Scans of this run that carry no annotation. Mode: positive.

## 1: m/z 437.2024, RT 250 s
m/e: 110.0706 120.0795 121.0827 129.1004 132.1016 155.0804 162.0214 169.1367 177.0485 183.1066 187.1102 202.1272 213.0787 233.1494 274.1591 302.1469 304.1028 324.1835 347.1480 355.1427 389.1880 396.0799
int: 265 999 181 543 191 309 215 206 203 208 184 243 215 184 194 184 239 185 272 180 185 185

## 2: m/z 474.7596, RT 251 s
m/e: 110.0720 120.0804 121.0863 129.1019 143.0783 143.1171 171.1121 175.1188 185.0949 185.1650 187.1476 199.1059 201.1226 211.1443 213.0874 215.1413 217.0816 229.1214 245.0764 257.1587 263.1020 274.1932
int: 198 999 181 304 214 450 245 419 177 178 191 181 295 178 194 304 185 273 257 237 282 195

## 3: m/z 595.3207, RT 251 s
m/e: 120.0798 129.1013 136.0745 141.0985 145.0973 147.1119 155.0818 169.0965 173.0922 173.1260 181.0977 183.1089 183.1483 187.1043 201.1258 215.1418 249.1204 260.1937 316.1635 327.1635 379.2256 593.2737
int: 359 999 797 326 520 426 507 324 795 779 345 328 615 659 914 482 426 629 384 361 397 391

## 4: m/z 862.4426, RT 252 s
m/e: 110.0695 129.1010 130.0879 197.1269 226.1206 227.1219 229.1162 252.1259 253.1242 259.0875 287.1431 297.1793 454.2421 464.1789 490.2710 497.2585 633.8022 708.3843 710.2226 714.3705 860.4518 862.4367
int: 146 147 190 150 151 154 152 145 149 167 140 147 160 136 190 181 142 170 154 164 140 999

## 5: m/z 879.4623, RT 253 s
m/e: 129.1021 136.0755 147.1116 183.1485 211.1432 249.1587 250.1597 260.1964 277.1534 282.1800 326.1708 374.2048 375.2218 585.3550 586.3635 672.3954 732.3709 740.8892 741.3911 741.8860 742.3954 879.4647
int: 185 415 204 702 343 357 144 382 286 301 175 194 291 310 146 209 195 999 767 531 105 316

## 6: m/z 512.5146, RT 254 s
m/e: 110.0704 129.1013 136.0766 141.0667 158.0904 159.0924 169.0988 183.1119 185.0910 186.0893 187.1060 201.1215 211.1140 213.0871 215.1020 215.1391 223.1537 228.1317 229.1175 260.1983 312.1548 427.1796
int: 882 328 312 214 285 476 348 235 375 215 750 999 214 486 522 206 312 285 246 236 199 306

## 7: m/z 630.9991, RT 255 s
m/e: 110.0705 120.0812 129.1016 136.0748 155.0816 159.0877 173.0926 173.1219 183.1154 183.1477 199.1096 201.1258 213.0861 215.1366 226.1158 227.1019 240.0963 258.1082 259.1007 321.1046 582.3041 631.0026
int: 307 313 999 339 425 285 378 281 326 288 352 433 304 329 404 340 433 454 349 273 275 330

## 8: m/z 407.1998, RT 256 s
m/e: 103.0533 120.0795 121.0809 129.1007 130.0857 130.1070 143.0784 148.0753 155.0787 156.0745 162.0933 164.0705 169.1266 177.1032 197.1295 214.1113 242.1825 267.0665 292.1423 294.1804 299.1389 351.1998
int: 120 999 175 124 186 123 227 108 257 193 172 100 100 246 110 105 114 126 116 104 114 159

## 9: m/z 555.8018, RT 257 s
m/e: 120.0796 127.0858 129.1016 130.0871 155.0801 183.1481 185.0922 187.1073 200.1380 201.1223 213.0868 214.1139 245.0744 270.1078 283.1760 284.1238 312.1557 341.1387 382.2458 412.2149 426.1981 497.2667
int: 221 279 642 284 206 181 437 427 190 261 999 208 189 337 232 176 218 308 174 206 481 308

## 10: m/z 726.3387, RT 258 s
m/e: 110.0707 120.0805 129.1019 130.1033 136.0723 187.1058 201.1205 213.0877 214.0865 214.1224 226.1172 240.1323 244.1278 258.1432 294.1752 344.1307 415.1633 416.1599 604.3061 657.2899 716.2833 726.3359
int: 158 287 999 310 234 153 180 248 173 210 390 306 240 160 294 247 259 156 185 166 172 702

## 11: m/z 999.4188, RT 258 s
m/e: 141.0632 147.1135 159.0923 160.0972 183.0743 201.0865 226.1204 234.1435 254.1118 272.1254 274.1028 275.0983 369.1419 387.1488 388.1524 420.2236 573.2292 630.2498 631.2518 805.8273 817.3828 931.4353
int: 154 287 703 160 198 369 213 609 249 435 999 192 182 923 213 272 253 534 177 212 170 206

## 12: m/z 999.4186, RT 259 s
m/e: 147.1124 159.0892 201.0848 226.1182 234.1432 254.1107 272.1254 274.1030 303.1705 341.1435 359.1444 387.1508 388.1506 420.2239 495.1864 545.2376 573.2305 630.2465 631.2455 760.3578 817.3764 997.5629
int: 169 773 201 236 629 331 269 999 201 198 185 814 381 324 183 198 523 399 172 222 281 166

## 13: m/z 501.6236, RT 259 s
m/e: 110.0704 112.0843 129.0992 136.0748 171.1121 173.0947 185.1644 187.1078 199.1069 201.1222 207.1141 213.1606 215.1025 215.1376 219.1378 225.1212 227.1004 244.1583 328.1467 487.3371 488.2726 499.2838
int: 330 269 677 999 277 324 821 445 961 364 311 367 386 394 260 344 839 255 335 299 322 252

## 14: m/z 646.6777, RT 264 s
m/e: 129.1012 130.0850 155.0795 169.0961 187.1068 201.1232 202.1271 213.0871 214.1169 215.1028 229.1159 230.1159 260.1961 270.1087 284.1246 312.1534 313.1534 344.1452 426.1953 427.1935 443.2134 539.2792
int: 447 202 204 334 935 874 166 999 165 667 686 211 183 234 198 311 231 593 492 261 394 183

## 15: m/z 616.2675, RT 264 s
m/e: 102.0551 110.0713 120.0801 129.1000 130.0511 136.0761 155.0799 156.0751 159.0864 173.1256 175.1165 197.1293 199.1822 201.1197 213.0914 215.1377 227.1092 240.0977 259.1380 302.1473 325.1686 423.2339
int: 529 412 622 622 554 566 936 317 342 321 338 508 999 519 431 403 347 333 445 603 421 524

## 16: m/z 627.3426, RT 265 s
m/e: 101.0683 120.0787 129.1011 136.0739 155.0821 175.1203 183.1132 187.1428 197.1269 199.1066 212.1015 213.0865 226.1181 226.1514 235.1097 244.1272 297.1916 325.1874 438.2771 569.2476 624.0344 625.0355
int: 305 448 999 479 242 269 231 308 257 305 296 351 615 385 258 350 258 399 270 227 375 251

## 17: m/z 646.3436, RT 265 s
m/e: 110.0700 129.1016 147.1125 185.0922 186.1248 187.1064 199.1062 201.1219 213.0870 215.1035 217.0791 227.1010 229.1181 260.1939 312.1575 313.1533 344.1439 381.1757 412.2211 426.1965 443.2111 459.3326
int: 265 677 218 351 306 793 228 843 809 999 270 223 519 236 468 205 556 309 244 549 397 211

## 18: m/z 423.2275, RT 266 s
m/e: 98.0585 110.0707 120.0815 129.1021 143.0801 147.1143 159.0898 173.1318 180.1012 185.0917 187.1089 191.0879 208.0678 213.0848 215.1012 223.1534 227.1104 243.1349 251.1479 258.1492 397.2554 415.2114
int: 194 544 353 326 754 249 269 222 999 352 277 225 182 338 244 530 195 295 284 191 188 182

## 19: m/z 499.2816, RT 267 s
m/e: 110.0678 120.0806 129.1006 136.0764 155.0805 159.0955 159.1118 169.0979 173.1273 177.1006 185.0903 187.1073 201.1192 205.0977 213.0871 226.1513 229.1187 284.1624 301.1872 312.1665 330.1274 344.1447
int: 690 827 667 640 394 375 802 388 510 390 757 605 999 357 937 379 528 514 545 373 632 500

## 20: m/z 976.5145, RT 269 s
m/e: 129.1010 138.0564 180.1015 186.0850 199.1026 201.1275 257.1233 260.1548 397.2183 439.2302 480.1721 499.2569 502.1767 546.2404 569.2604 640.2344 883.9976 919.4893 967.5085 968.4903 973.4585 976.5063
int: 239 106 151 119 99 111 93 91 99 114 93 96 96 91 92 103 93 93 185 95 107 999

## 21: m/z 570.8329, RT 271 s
m/e: 120.0817 129.1015 141.1002 143.0809 155.0825 169.0989 183.1497 186.1233 187.1184 191.0872 199.0712 201.1201 213.1252 214.1195 217.0823 226.1187 254.1451 260.1945 298.1418 413.2746 428.2798 485.3024
int: 205 263 400 160 152 381 156 999 154 169 173 365 152 295 169 242 155 177 152 151 162 261

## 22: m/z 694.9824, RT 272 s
m/e: 104.0531 110.0706 129.1017 136.0754 159.0909 187.1075 197.1262 198.1295 201.1218 213.0867 215.1402 216.1032 227.1041 228.1366 247.0751 251.1562 360.1594 397.2534 398.2604 457.1586 459.1533 545.2300
int: 540 657 572 445 540 564 461 382 685 999 417 390 456 488 878 978 401 659 403 422 675 395

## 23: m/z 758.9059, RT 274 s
m/e: 110.0726 120.0799 129.1007 136.0755 141.1028 143.1180 145.0582 175.1190 187.1083 201.1233 213.0840 227.1048 229.1154 249.1240 276.1636 286.1366 287.1709 299.1364 389.2473 427.2579 698.4520 757.3444
int: 562 396 503 469 371 335 569 373 485 580 444 364 348 364 505 496 697 350 699 412 999 360

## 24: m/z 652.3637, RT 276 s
m/e: 171.1135 175.1194 181.0972 185.1640 186.1673 199.1066 213.1595 214.1622 215.1364 227.1031 243.1369 288.2024 314.2069 340.1870 488.2788 495.7655 496.2676 496.7676 546.2866 546.7874 643.3615 643.8584
int: 90 205 144 999 159 308 907 87 177 474 84 298 239 207 210 553 344 111 223 208 94 92

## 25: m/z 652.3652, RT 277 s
m/e: 136.0753 158.0908 171.1137 175.1183 185.1641 186.1690 199.1068 213.1584 214.1614 215.1377 227.1031 288.2015 314.2046 328.1494 340.1871 341.1874 488.2814 495.7640 496.2629 546.2875 546.7902 643.3592
int: 227 120 123 402 999 156 389 987 228 124 610 379 185 179 241 116 262 435 310 216 133 130

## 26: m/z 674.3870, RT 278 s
m/e: 110.0705 129.1033 136.0743 143.1173 171.1126 187.1076 199.1802 214.1540 215.1375 227.1750 229.1185 242.1487 260.1057 261.0893 262.0940 278.1140 284.1956 299.1734 369.2839 397.2775 412.2593 674.3865
int: 343 339 216 398 279 165 687 173 232 523 175 216 557 582 185 711 999 389 307 223 223 346

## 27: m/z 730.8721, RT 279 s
m/e: 104.0496 110.0710 129.0663 129.1006 155.0820 183.1490 185.0929 197.1287 198.1245 201.1244 213.0873 215.1394 225.1240 226.1161 247.1112 340.1508 343.1680 552.2944 552.7921 553.2910 610.2932 649.4001
int: 331 364 335 729 385 446 450 902 342 601 430 889 367 533 369 425 333 999 580 403 484 522

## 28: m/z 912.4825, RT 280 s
m/e: 129.1020 130.0872 136.0722 155.0800 155.1145 173.1280 201.1206 212.1452 257.1250 290.0778 325.1917 343.2001 537.2349 577.2899 670.3355 698.3733 699.3681 707.4332 903.4848 910.5004 910.9274 912.4848
int: 358 132 117 170 147 135 115 112 105 113 105 105 119 106 118 115 111 143 112 123 112 999

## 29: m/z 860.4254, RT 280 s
m/e: 120.0781 129.1030 159.0885 183.1481 185.0926 201.1200 204.0847 211.1431 213.0874 227.1041 247.1079 264.1377 309.1934 312.1562 353.1762 415.1738 474.2359 487.2572 513.2457 577.7891 578.2885 663.3325
int: 358 608 440 391 555 358 358 452 784 355 368 368 353 350 409 537 424 365 391 999 541 419

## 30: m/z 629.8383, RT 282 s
m/e: 110.0731 120.0797 129.1004 130.0637 136.0741 155.0823 173.1282 183.1079 185.0992 199.1063 201.0838 201.1234 213.0878 227.0977 245.1264 260.1990 283.1485 344.1446 441.1945 464.2601 464.7642 472.2371
int: 467 683 790 410 689 443 999 357 381 923 394 757 391 665 490 459 350 347 600 556 381 363

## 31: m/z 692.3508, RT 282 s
m/e: 102.0538 110.0706 120.0815 129.0687 129.1042 136.0751 147.1131 174.0574 175.1199 187.1063 228.1306 240.1287 245.0796 286.1396 298.1345 303.0997 323.1523 327.1898 415.1974 418.1258 516.3086 692.3526
int: 500 597 642 536 999 650 413 848 586 795 695 382 477 541 393 678 460 569 432 449 533 790

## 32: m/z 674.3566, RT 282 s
m/e: 110.0733 120.0799 129.1028 130.0874 136.0769 175.1167 183.1134 199.1076 200.1389 201.1232 203.0659 215.1359 227.1020 229.1168 231.0975 274.1102 284.1258 329.1448 575.4894 593.4942 594.4999 641.2541
int: 372 798 999 419 455 477 394 515 380 469 397 508 404 416 530 380 472 387 646 653 535 406

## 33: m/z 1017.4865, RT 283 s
m/e: 129.1045 213.0896 298.1739 326.1653 439.2402 440.2368 441.1966 442.1963 542.2648 545.2492 573.2556 603.1852 657.3247 669.3126 685.3344 686.3356 688.3495 747.0464 772.3519 885.4354 1017.4894 1017.4977
int: 284 242 229 319 262 187 511 281 214 218 201 185 292 276 187 749 190 223 206 270 700 999

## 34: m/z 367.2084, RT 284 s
m/e: 111.0481 120.0801 131.0674 135.0619 137.0923 156.0799 159.1129 163.0492 182.0844 190.0858 194.0798 201.1211 209.0617 227.0900 238.1300 253.1913 269.1935 279.0764 312.2333 349.1943 350.2125 367.2058
int: 117 199 120 197 123 163 166 123 145 118 115 172 118 158 139 120 139 169 118 230 136 999

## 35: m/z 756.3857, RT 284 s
m/e: 120.0806 127.0880 129.1016 155.0835 169.0942 187.1081 199.1782 201.1205 212.1037 226.1173 244.1663 256.1282 277.1218 283.1723 314.1360 326.1706 330.1263 346.1046 372.1760 405.2452 449.2024 756.3907
int: 949 588 999 766 513 644 539 624 613 402 469 560 519 749 475 444 572 513 413 402 405 483

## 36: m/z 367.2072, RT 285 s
m/e: 114.9641 125.0009 131.1106 134.0207 135.1220 137.0430 148.1121 154.0806 173.1178 188.0334 188.1180 202.0931 204.0273 244.1470 253.1312 268.2125 272.1446 283.1438 288.1996 365.1917 365.2401 367.2065
int: 156 156 201 150 144 164 150 189 164 181 154 204 166 152 206 146 162 226 179 240 195 999

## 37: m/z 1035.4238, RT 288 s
m/e: 116.0708 158.0436 191.1051 229.1521 231.0611 273.0752 326.1657 360.1003 388.0962 389.0933 473.1878 501.1846 502.1850 572.2177 573.2206 614.2173 643.2570 644.2554 717.5986 756.3358 998.4354 1001.3621
int: 186 243 178 172 337 249 216 216 539 186 529 736 272 999 351 177 840 181 171 322 231 183

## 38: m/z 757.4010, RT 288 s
m/e: 102.0531 110.0687 120.0800 129.1014 136.0742 143.1196 159.0909 174.0603 183.1451 187.0694 201.1210 216.1107 229.1192 286.1942 289.0815 346.1077 426.1645 435.6664 459.1887 754.3997 755.4087 757.3976
int: 205 159 243 176 164 167 285 419 179 213 165 162 183 167 304 999 175 155 210 229 529 325

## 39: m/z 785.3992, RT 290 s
m/e: 120.0787 129.1022 132.0831 136.0748 213.1230 214.1256 260.1394 288.1374 289.1421 359.2122 387.2051 388.2083 389.2066 399.1988 529.2929 545.2896 546.2940 573.2817 574.2845 575.2873 670.3339 785.3954
int: 66 63 590 86 263 71 77 313 97 66 999 207 104 71 61 155 80 707 281 87 74 162

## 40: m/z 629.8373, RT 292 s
m/e: 104.0524 120.0805 129.1013 147.1118 173.1278 183.1125 201.1229 202.1222 213.0861 229.1175 260.1968 298.1755 314.1546 344.1431 374.2384 441.1973 464.2596 464.7621 487.3204 529.7814 530.2829 602.3475
int: 544 225 265 343 626 347 999 247 879 300 229 233 307 335 472 813 870 372 434 254 233 337

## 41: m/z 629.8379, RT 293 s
m/e: 104.0517 129.1014 173.1289 183.1134 185.0911 191.0862 201.1221 202.1242 213.0864 229.1174 260.1942 314.1508 343.1653 344.1407 374.2386 441.1964 464.2593 464.7598 487.3197 526.2862 602.3478 603.3522
int: 675 322 571 319 369 214 999 321 935 356 260 199 228 261 310 638 544 520 311 157 250 155

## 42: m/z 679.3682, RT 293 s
m/e: 102.0538 120.0825 129.1012 131.0788 136.0745 155.0806 169.0938 170.0595 185.0912 185.1297 187.1029 187.1463 199.1798 216.0982 243.0970 297.1258 298.1289 302.1468 451.1989 452.2044 622.0258 679.3700
int: 125 261 190 109 148 367 109 111 113 112 175 135 172 196 135 213 134 273 999 351 135 213

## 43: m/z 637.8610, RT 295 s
m/e: 104.0521 110.0685 129.1017 130.0843 147.1136 173.1263 175.1204 199.1068 199.1779 201.1233 215.1405 223.1574 227.1022 227.1737 228.1053 229.1166 260.1962 281.1087 374.2376 455.2126 471.2677 537.2766
int: 371 339 538 379 636 751 360 418 596 872 331 361 935 999 346 358 488 409 441 760 883 333

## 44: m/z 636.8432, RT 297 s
m/e: 102.0559 120.0809 129.1029 130.0629 136.0741 144.0801 153.0660 157.1334 169.0965 173.1294 197.1230 199.1069 201.1215 215.1379 217.0830 227.1048 227.1751 241.0837 326.2440 340.1812 429.2061 449.3362
int: 628 762 999 481 509 485 489 877 579 611 493 599 897 509 526 917 811 636 477 534 477 546

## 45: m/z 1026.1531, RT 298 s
m/e: 102.0542 114.0535 217.1331 241.0834 243.0972 244.1003 245.1269 259.0932 340.1495 358.1584 372.1383 373.1413 445.2048 485.2242 486.2254 487.2051 802.3653 826.0842 826.4047 1016.4984 1017.0032 1026.1576
int: 97 157 168 224 574 147 194 331 93 123 999 168 232 380 146 92 100 203 155 95 157 239

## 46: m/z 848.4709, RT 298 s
m/e: 110.0709 120.0791 129.1023 187.1071 196.0931 199.1082 200.1122 204.0832 225.1044 227.1022 309.1773 310.1388 328.1498 340.1852 439.2541 441.2368 535.2738 536.2778 540.3022 636.3160 653.3804 848.4672
int: 205 198 377 166 235 401 164 158 208 822 476 210 359 614 214 297 999 233 173 177 209 378

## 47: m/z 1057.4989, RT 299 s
m/e: 129.1028 136.0828 162.0854 169.1281 217.0825 230.1129 275.1696 355.1695 444.2164 670.3470 681.2527 707.1219 744.5948 756.3839 780.6432 780.8970 942.9528 943.4601 944.4426 1001.4326 1055.5281 1057.4878
int: 570 400 404 426 505 833 418 433 415 418 408 426 426 516 530 433 617 837 465 429 454 999

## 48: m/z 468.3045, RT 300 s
m/e: 95.0638 110.0695 112.0829 120.0794 139.0524 156.0763 157.0785 159.1183 163.1177 171.1012 180.1019 187.1426 197.1318 199.1793 260.1356 269.1898 422.3023 423.2997 448.3394 449.3448 466.2862 468.3040
int: 66 574 65 74 72 999 89 64 62 111 82 101 66 79 65 67 82 66 135 71 186 535

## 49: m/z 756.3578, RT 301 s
m/e: 110.0711 120.0805 129.1015 136.0761 147.1077 155.0787 167.1210 173.1274 201.1239 211.1443 215.1340 261.1509 381.1671 384.2192 480.3731 516.2574 536.4371 537.4368 738.3477 739.3582 739.4088 756.3563
int: 63 93 116 149 71 91 54 75 81 68 97 53 57 82 59 77 73 62 103 66 59 999

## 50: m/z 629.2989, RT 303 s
m/e: 110.0701 120.0797 129.1020 136.0746 147.1117 159.0902 187.1091 187.1447 189.0860 197.1078 201.1213 208.1104 213.0847 225.0953 233.1688 330.1475 415.1962 424.1862 431.2327 518.2725 532.4451 550.4599
int: 928 872 649 644 401 510 429 426 368 416 563 745 439 510 487 390 421 383 459 388 999 865

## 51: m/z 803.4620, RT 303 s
m/e: 120.0813 136.0741 171.1122 185.0953 186.1252 187.1060 201.1202 270.1794 280.1646 298.1761 314.1528 318.1822 369.2455 397.2453 427.2236 428.2284 486.2953 597.3337 615.3389 633.3585 714.4123 803.4618
int: 391 289 265 321 229 286 390 406 636 661 338 316 335 450 236 286 999 248 304 300 376 335

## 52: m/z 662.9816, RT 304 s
m/e: 110.0707 119.0813 120.0807 171.1123 195.0759 197.1021 199.1082 202.1193 225.0991 230.1138 233.1642 245.0779 285.1335 294.1810 314.1345 374.1176 388.1610 431.2375 443.1778 518.2696 572.2191 627.2598
int: 540 827 649 441 544 265 344 253 273 999 376 269 382 406 501 272 273 265 392 483 745 284

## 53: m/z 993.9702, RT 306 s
m/e: 110.0699 119.0806 120.0820 129.1017 186.0860 195.0756 230.1137 260.1048 273.1139 572.2238 660.3005 681.3240 687.2910 816.3267 878.9105 879.4321 879.9161 880.4188 964.4305 974.4138 992.4148 993.9751
int: 336 476 419 603 399 334 677 299 303 496 341 554 340 332 580 374 580 380 307 299 559 999

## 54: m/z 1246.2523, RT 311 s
m/e: 147.1130 159.0912 183.1463 216.1385 254.1155 260.1928 274.1039 387.1483 396.2256 573.2297 574.2288 585.3615 586.3644 630.2471 631.2581 672.3868 740.8953 741.3860 741.8949 822.4010 822.9130 1239.8578
int: 249 423 435 379 388 262 857 999 323 730 242 344 301 667 637 545 586 654 517 460 435 318

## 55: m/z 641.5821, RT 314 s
m/e: 102.0529 110.0730 120.0816 129.1005 141.0998 145.0964 147.1093 156.1016 159.0904 183.1504 201.1218 202.1239 207.1095 211.1391 229.1182 244.1261 244.1658 245.1235 315.1620 330.1654 364.1476 554.2424
int: 202 221 541 456 239 396 182 283 202 175 999 178 221 197 449 165 538 197 193 165 221 209

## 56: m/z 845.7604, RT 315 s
m/e: 102.0531 110.0698 129.1015 136.0739 149.0736 186.1227 187.1441 201.1224 215.1379 243.0804 260.1058 261.1611 300.1156 373.1893 401.1637 602.3455 604.8829 668.9069 669.4045 732.9503 733.4548 797.4827
int: 262 191 779 318 271 177 347 233 412 171 999 185 286 400 236 193 179 396 233 284 179 217

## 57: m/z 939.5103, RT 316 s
m/e: 102.0528 104.0511 110.0693 129.1009 136.0757 149.0726 186.1228 187.1430 201.1219 215.1382 229.1200 243.0792 243.1344 244.1332 260.1053 373.1833 401.1662 520.2627 669.3969 733.4564 796.9818 891.0826
int: 215 274 283 869 277 334 265 825 303 710 280 225 299 256 999 315 264 245 342 284 384 318

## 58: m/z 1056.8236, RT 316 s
m/e: 104.0509 120.0792 129.1007 149.0751 186.1271 187.1446 201.1235 215.1396 229.1199 243.0769 244.0915 260.1057 261.1042 300.1193 300.1615 344.1794 373.1867 520.2676 619.3282 683.8885 809.1883 934.2119
int: 140 99 245 186 119 188 152 215 144 142 119 999 168 134 100 142 375 100 108 114 114 107

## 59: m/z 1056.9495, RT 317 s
m/e: 104.0522 129.1005 149.0744 157.0979 173.1288 187.1455 214.1551 215.1390 243.1333 260.1053 261.1096 285.1250 373.1911 374.1938 501.3062 513.3047 520.2602 538.2755 624.3426 742.9094 813.4218 838.9679
int: 341 408 278 235 358 448 295 448 270 999 229 225 632 260 227 239 531 261 242 258 238 252

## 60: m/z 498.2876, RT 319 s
m/e: 119.0873 126.0226 129.0711 133.0999 145.0985 147.1130 157.0931 161.1275 166.0651 180.1012 184.0723 215.1377 215.1753 288.1519 319.1026 337.2583 348.1743 385.2291 397.2033 462.2605 464.2574 496.3657
int: 248 379 189 200 203 154 156 189 184 329 999 171 184 215 158 161 146 149 206 213 146 205

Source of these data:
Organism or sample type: Mus musculus
Instrument: maXis
Preparation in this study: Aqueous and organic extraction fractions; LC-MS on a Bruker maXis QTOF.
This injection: extract: aqueous
Project: Mouse dataset
